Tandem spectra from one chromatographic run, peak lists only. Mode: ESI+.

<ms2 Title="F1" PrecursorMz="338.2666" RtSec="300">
<mass>124.1128 139.0336 215.0402 235.0794 249.2716 266.1125 277.2097 278.8870 291.1938 296.1198 308.8983 322.2715 329.2068 338.2650</mass>
<relInt>18 18 18 17 14 15 21 18 15 15 17 15 16 100</relInt>
</ms2>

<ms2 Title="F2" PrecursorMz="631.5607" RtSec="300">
<mass>86.0622 127.1139 128.0750 217.1413 220.0894 245.0555 247.8799 255.1785 280.2643 281.2636 316.2863 441.2315 447.1475 473.1446</mass>
<relInt>23 27 20 24 25 21 21 23 35 28 100 21 23 20</relInt>
</ms2>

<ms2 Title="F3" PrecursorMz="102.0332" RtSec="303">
<mass>79.0193 81.0761 88.0231 100.0339</mass>
<relInt>100 22 97 38</relInt>
</ms2>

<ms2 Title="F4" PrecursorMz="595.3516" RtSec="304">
<mass>140.1166 186.1192 205.1264 245.1462 253.1823 337.2271 350.2166 377.2654 437.2742 463.3420 498.3672 522.3520 593.3280 595.3447</mass>
<relInt>63 77 72 65 68 64 63 63 70 60 59 61 100 63</relInt>
</ms2>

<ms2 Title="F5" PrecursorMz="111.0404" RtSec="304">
<mass>87.0147 88.0227 88.0899 90.0052 96.0093 97.0268 99.0130 108.0191</mass>
<relInt>39 49 11 42 49 100 44 49</relInt>
</ms2>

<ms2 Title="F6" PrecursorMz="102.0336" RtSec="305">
<mass>79.0183 88.0250 97.0285 97.0462</mass>
<relInt>34 100 34 46</relInt>
</ms2>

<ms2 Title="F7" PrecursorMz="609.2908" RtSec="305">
<mass>101.0625 135.1145 179.1106 227.1330 239.0712 245.1389 263.1572 265.1507 293.1311 415.2399 425.3018 591.3917 607.2618 607.3439</mass>
<relInt>85 59 97 59 55 70 68 56 63 56 61 100 73 68</relInt>
</ms2>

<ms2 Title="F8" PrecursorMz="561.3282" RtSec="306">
<mass>111.0818 143.1067 157.0843 171.1039 213.1113 227.1255 245.1388 355.2172 370.2384 373.2229 387.2419 388.2401 543.3112 561.3318</mass>
<relInt>62 48 84 60 84 49 62 90 52 100 50 49 99 92</relInt>
</ms2>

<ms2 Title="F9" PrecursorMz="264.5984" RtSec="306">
<mass>99.0441 105.0745 119.0866 133.0662 149.0119 156.1473 194.1198 195.1404 223.0607 231.1400 243.1085 245.1087 253.0936 255.0900</mass>
<relInt>18 53 50 100 47 45 45 51 22 41 37 51 35 42</relInt>
</ms2>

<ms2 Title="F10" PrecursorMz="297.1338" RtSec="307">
<mass>97.0697 102.9699 105.0724 107.9653 125.0915 129.0602 131.0917 133.0651 147.1274 151.0719 211.1027 225.0126 261.1197 295.1494</mass>
<relInt>39 51 49 37 44 40 52 100 42 47 48 45 40 40</relInt>
</ms2>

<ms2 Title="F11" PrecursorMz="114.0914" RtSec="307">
<mass>91.5412 114.0917</mass>
<relInt>20 100</relInt>
</ms2>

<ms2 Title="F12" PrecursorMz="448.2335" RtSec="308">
<mass>140.1447 156.1100 212.9930 213.1145 230.1045 240.1296 257.2025 261.1465 297.1374 298.1469 299.1519 411.2712 436.1689 446.2530</mass>
<relInt>41 39 34 52 36 33 36 34 100 52 44 33 33 36</relInt>
</ms2>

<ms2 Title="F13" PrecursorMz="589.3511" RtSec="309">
<mass>98.0377 124.0863 162.0952 171.1060 199.1345 243.1270 245.1366 247.0608 321.1272 413.2044 429.2711 555.3079 573.3265 587.2700</mass>
<relInt>52 50 77 46 52 53 66 86 54 48 47 73 49 100</relInt>
</ms2>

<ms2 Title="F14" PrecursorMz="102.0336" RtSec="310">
<mass>79.0170 88.0240 88.0730 88.1140 97.1245 98.9353</mass>
<relInt>64 100 25 15 12 11</relInt>
</ms2>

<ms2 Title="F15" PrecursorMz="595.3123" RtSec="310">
<mass>124.0442 161.0945 195.1042 227.1317 254.0621 359.2825 360.2327 390.2089 393.1636 435.2391 480.3589 488.9542 593.3210 595.3106</mass>
<relInt>42 45 44 57 39 39 59 42 41 38 50 43 65 100</relInt>
</ms2>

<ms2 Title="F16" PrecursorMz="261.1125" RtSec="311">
<mass>156.8934 157.1051 175.9768 193.1239 194.1086 194.9321 209.1574 216.1290 216.1495 218.1115 220.0453 238.1221 244.0360</mass>
<relInt>55 55 57 89 100 93 48 65 19 93 33 69 47</relInt>
</ms2>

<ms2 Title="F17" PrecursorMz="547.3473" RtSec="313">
<mass>89.0609 189.1171 217.1386 217.1708 231.1219 277.2309 285.1502 351.1524 359.2375 385.2144 387.2348 409.1775 469.1753 538.4993</mass>
<relInt>55 56 100 56 58 62 63 62 100 67 96 59 60 83</relInt>
</ms2>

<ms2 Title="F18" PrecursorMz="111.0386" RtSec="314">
<mass>88.5213 90.5926 98.5127 99.0108 99.4442 99.5311 102.0380 107.5134</mass>
<relInt>67 46 100 62 33 92 32 55</relInt>
</ms2>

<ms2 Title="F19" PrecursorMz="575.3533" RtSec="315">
<mass>143.1090 171.1026 173.1220 184.1472 226.1352 245.1709 286.9860 304.2033 349.1139 361.1515 365.1888 381.2216 401.2402 565.8763</mass>
<relInt>100 74 68 72 85 74 77 77 82 68 73 71 68 77</relInt>
</ms2>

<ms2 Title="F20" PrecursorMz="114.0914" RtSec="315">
<mass>91.5430 96.0070 114.0930</mass>
<relInt>9 11 100</relInt>
</ms2>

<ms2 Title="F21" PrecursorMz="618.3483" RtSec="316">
<mass>123.0785 153.0944 202.1163 221.9811 227.1278 277.1734 319.1921 379.1632 397.2239 407.2172 413.2086 558.0016 583.3037 584.3058</mass>
<relInt>44 40 38 40 100 51 43 45 80 51 87 42 67 59</relInt>
</ms2>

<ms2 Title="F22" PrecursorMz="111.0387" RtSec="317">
<mass>77.9984 79.0129 97.0286 97.9944</mass>
<relInt>20 80 100 65</relInt>
</ms2>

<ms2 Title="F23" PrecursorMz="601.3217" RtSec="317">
<mass>121.0952 171.1034 227.1266 286.2053 294.1121 295.1952 317.1322 361.1580 409.2137 411.2165 441.2321 585.3125 598.3269 599.3340</mass>
<relInt>35 36 88 44 47 40 43 40 59 38 36 46 100 49</relInt>
</ms2>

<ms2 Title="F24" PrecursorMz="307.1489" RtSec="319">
<mass>119.0823 125.0294 190.0807 217.0802 225.0396 228.0977 230.1107 239.1327 245.0691 270.1233 283.9264 295.1768 298.1418 305.1821</mass>
<relInt>80 80 60 72 63 83 65 63 67 69 61 72 69 100</relInt>
</ms2>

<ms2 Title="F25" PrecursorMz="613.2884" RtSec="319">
<mass>95.0841 99.0442 200.0728 207.1586 223.1489 227.1229 423.2300 443.2035 453.1797 530.2921 561.3528 611.2944 611.3400 613.2947</mass>
<relInt>36 32 32 36 38 45 36 34 37 35 34 32 34 100</relInt>
</ms2>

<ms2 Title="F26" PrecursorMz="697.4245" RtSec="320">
<mass>171.0851 229.1585 273.1833 279.0931 283.1495 285.0930 374.3015 381.2617 409.2015 437.3071 492.3052 681.1913 694.4547 697.4316</mass>
<relInt>23 34 24 35 23 37 24 24 29 27 25 25 23 100</relInt>
</ms2>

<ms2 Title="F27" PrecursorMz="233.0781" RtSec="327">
<mass>117.0925 134.8210 153.0869 155.0659 174.9550 195.0625 199.0109 202.1191 208.9676 210.8599 210.9408 210.9754 217.1413 233.0779</mass>
<relInt>58 36 40 50 22 23 47 61 22 13 34 32 39 100</relInt>
</ms2>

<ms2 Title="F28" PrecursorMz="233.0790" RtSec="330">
<mass>125.0361 151.0745 173.0777 175.0290 175.1105 198.0422 213.1093 217.1066 227.9266 233.0776</mass>
<relInt>34 26 29 19 16 24 10 34 34 100</relInt>
</ms2>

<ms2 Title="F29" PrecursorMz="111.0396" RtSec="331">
<mass>88.0208 96.0120 97.0300 99.9106 99.9245 111.0420</mass>
<relInt>36 34 100 8 15 6</relInt>
</ms2>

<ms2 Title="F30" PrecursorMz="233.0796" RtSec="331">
<mass>119.0822 151.1159 157.1002 190.0970 192.1086 195.1710 216.0561 217.1093 233.0804</mass>
<relInt>41 17 32 18 34 5 35 32 100</relInt>
</ms2>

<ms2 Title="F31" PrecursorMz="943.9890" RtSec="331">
<mass>226.1203 343.1741 378.1305 404.1584 435.2767 458.2550 558.2508 600.9195 623.2325 655.3485 669.1097 669.3514 731.9384 943.9977</mass>
<relInt>56 59 54 45 51 48 47 50 46 48 52 45 45 100</relInt>
</ms2>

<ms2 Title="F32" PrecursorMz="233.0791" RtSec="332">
<mass>134.0696 164.0118 179.1051 216.1788 217.1415 220.1014 229.9929 233.0758</mass>
<relInt>32 41 43 36 100 60 28 86</relInt>
</ms2>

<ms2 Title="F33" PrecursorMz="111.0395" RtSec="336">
<mass>88.0226 89.0251 99.8568 111.0419</mass>
<relInt>75 100 11 91</relInt>
</ms2>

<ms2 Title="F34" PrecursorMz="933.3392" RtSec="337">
<mass>223.0248 249.0362 285.0654 371.0777 389.0930 453.0310 469.0450 470.0594 599.1805 619.2250 620.2315 621.2250 637.2404 919.4926</mass>
<relInt>10 9 11 11 13 9 37 13 10 100 43 10 14 9</relInt>
</ms2>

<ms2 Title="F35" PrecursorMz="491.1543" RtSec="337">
<mass>127.0736 148.0233 196.1524 246.1491 247.1200 274.1171 334.0956 336.0047 365.2873 371.0738 459.2723 467.0716 489.2399 489.3014</mass>
<relInt>14 18 18 18 15 15 100 17 14 14 13 14 15 16</relInt>
</ms2>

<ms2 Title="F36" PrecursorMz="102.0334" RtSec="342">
<mass>79.0288 79.3136 84.9593 88.0233 88.3120 93.2303 97.8331 99.5305 99.6961</mass>
<relInt>24 11 20 100 5 18 8 27 6</relInt>
</ms2>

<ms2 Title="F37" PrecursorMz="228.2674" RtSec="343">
<mass>93.0711 103.0849 125.0960 127.1141 149.0604 155.0884 167.1428 190.9394 209.1604 212.0916 215.1191 228.2704</mass>
<relInt>30 29 29 38 24 30 38 29 29 20 5 100</relInt>
</ms2>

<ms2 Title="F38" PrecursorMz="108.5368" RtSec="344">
<mass>87.0054 97.5089 98.5119 98.7338 98.8326 98.9195 99.5275 100.2965</mass>
<relInt>11 24 100 8 10 5 14 9</relInt>
</ms2>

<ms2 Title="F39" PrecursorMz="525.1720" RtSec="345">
<mass>89.0627 123.0808 135.1121 155.1008 165.1007 171.0956 269.0949 291.2077 472.1727 505.1308 513.7772 522.9788 523.3408 525.1731</mass>
<relInt>22 19 17 19 22 17 20 18 19 17 17 16 20 100</relInt>
</ms2>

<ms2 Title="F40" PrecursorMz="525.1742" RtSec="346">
<mass>160.9885 167.0862 171.0670 218.1621 232.1021 275.1353 289.1758 303.2367 305.1923 383.2465 391.2189 489.3720 523.3344 525.1703</mass>
<relInt>48 46 45 45 50 47 52 55 54 50 50 46 70 100</relInt>
</ms2>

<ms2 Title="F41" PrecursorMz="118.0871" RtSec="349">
<mass>118.0367 118.0861 118.1664</mass>
<relInt>14 100 6</relInt>
</ms2>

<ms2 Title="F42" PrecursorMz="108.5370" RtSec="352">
<mass>89.5061 96.0059 96.1202 98.4535 98.5125 98.5936</mass>
<relInt>30 52 34 48 100 20</relInt>
</ms2>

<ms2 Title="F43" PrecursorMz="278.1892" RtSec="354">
<mass>123.1161 167.0349 179.1026 180.0856 191.0823 194.9794 217.0859 233.1239 234.0628 236.1364 238.1039 249.1965 258.1407 278.1918</mass>
<relInt>29 40 38 49 49 51 34 46 47 40 37 48 50 100</relInt>
</ms2>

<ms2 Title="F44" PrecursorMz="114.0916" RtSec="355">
<mass>96.0792 114.0905</mass>
<relInt>13 100</relInt>
</ms2>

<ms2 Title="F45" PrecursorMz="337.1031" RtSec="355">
<mass>127.1073 161.8498 180.9830 185.0844 206.9353 223.0012 245.0246 254.3126 299.1931 301.1770 324.1266 335.2146 337.1016</mass>
<relInt>3 3 23 27 28 19 16 21 17 28 18 17 100</relInt>
</ms2>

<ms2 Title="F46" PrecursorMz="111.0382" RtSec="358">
<mass>87.0054 88.0227 89.9052 96.0099 97.0252 99.0125 111.0399</mass>
<relInt>100 8 10 56 88 41 44</relInt>
</ms2>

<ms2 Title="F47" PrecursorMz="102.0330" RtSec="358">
<mass>84.9574 88.0274 92.0421 98.0771</mass>
<relInt>65 100 70 24</relInt>
</ms2>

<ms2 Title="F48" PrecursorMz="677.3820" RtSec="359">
<mass>149.0968 159.1024 187.1130 213.1236 219.1264 240.1050 399.2338 425.1173 435.2353 452.3335 516.3354 530.3788 675.4160 677.3795</mass>
<relInt>56 56 53 53 69 58 53 55 53 100 72 55 58 55</relInt>
</ms2>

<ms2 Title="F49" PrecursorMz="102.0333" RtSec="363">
<mass>79.0164 80.0145 84.9556 88.0211 97.0294</mass>
<relInt>62 100 50 99 81</relInt>
</ms2>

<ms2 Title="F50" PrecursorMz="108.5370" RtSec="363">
<mass>89.5079 98.4712 98.5115 106.7357</mass>
<relInt>56 20 100 13</relInt>
</ms2>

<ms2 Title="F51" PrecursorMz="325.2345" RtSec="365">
<mass>85.0986 98.9847 112.9882 181.1007 211.1286 220.0099 251.1648 266.1516 278.9304 290.2653 294.6917 307.2575 308.2106 325.2383</mass>
<relInt>23 16 24 20 21 28 24 17 21 28 16 28 15 100</relInt>
</ms2>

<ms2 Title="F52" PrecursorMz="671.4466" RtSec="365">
<mass>189.1306 210.1217 224.0831 234.1752 237.0956 325.2381 337.2741 357.1608 445.0819 453.2131 467.3339 612.3077 620.3868 671.4486</mass>
<relInt>19 21 19 20 20 22 23 26 23 23 21 19 20 100</relInt>
</ms2>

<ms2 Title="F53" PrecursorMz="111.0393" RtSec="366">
<mass>87.0017 99.0105 100.0795</mass>
<relInt>100 98 24</relInt>
</ms2>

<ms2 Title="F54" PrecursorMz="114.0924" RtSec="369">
<mass>89.3331 111.9321 114.0922</mass>
<relInt>28 20 100</relInt>
</ms2>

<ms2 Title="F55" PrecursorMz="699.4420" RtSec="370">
<mass>109.0732 184.0959 246.9264 266.1971 301.1010 313.3342 349.8794 363.2348 387.2459 453.3458 493.3203 681.4269 686.1449 699.4426</mass>
<relInt>8 7 8 7 7 7 9 7 7 7 7 7 8 100</relInt>
</ms2>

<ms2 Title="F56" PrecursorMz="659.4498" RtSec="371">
<mass>75.9317 121.1029 140.0717 161.1046 171.1371 219.1410 241.1750 435.3203 443.2784 485.3695 495.3004 588.5955 597.4108 623.4293</mass>
<relInt>59 50 48 53 67 51 54 100 49 54 49 49 57 82</relInt>
</ms2>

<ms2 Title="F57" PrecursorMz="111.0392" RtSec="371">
<mass>74.9750 79.0182 88.0226 96.9404 97.0285</mass>
<relInt>39 100 66 56 65</relInt>
</ms2>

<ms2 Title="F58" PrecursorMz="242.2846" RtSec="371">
<mass>85.1004 242.2854</mass>
<relInt>17 100</relInt>
</ms2>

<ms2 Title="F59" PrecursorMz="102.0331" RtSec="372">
<mass>79.0176 87.9872 88.0227 91.0227 97.0277 100.0318</mass>
<relInt>52 21 90 49 100 43</relInt>
</ms2>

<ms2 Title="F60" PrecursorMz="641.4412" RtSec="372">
<mass>127.0737 137.1327 153.0649 229.1625 241.1545 265.1387 295.2176 347.2036 543.3335 586.2299 605.4152 623.4335 624.4333 641.4451</mass>
<relInt>45 67 45 86 47 52 48 47 47 64 93 80 100 91</relInt>
</ms2>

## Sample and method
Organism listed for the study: Homo sapiens
Mass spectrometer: maXis
Preparation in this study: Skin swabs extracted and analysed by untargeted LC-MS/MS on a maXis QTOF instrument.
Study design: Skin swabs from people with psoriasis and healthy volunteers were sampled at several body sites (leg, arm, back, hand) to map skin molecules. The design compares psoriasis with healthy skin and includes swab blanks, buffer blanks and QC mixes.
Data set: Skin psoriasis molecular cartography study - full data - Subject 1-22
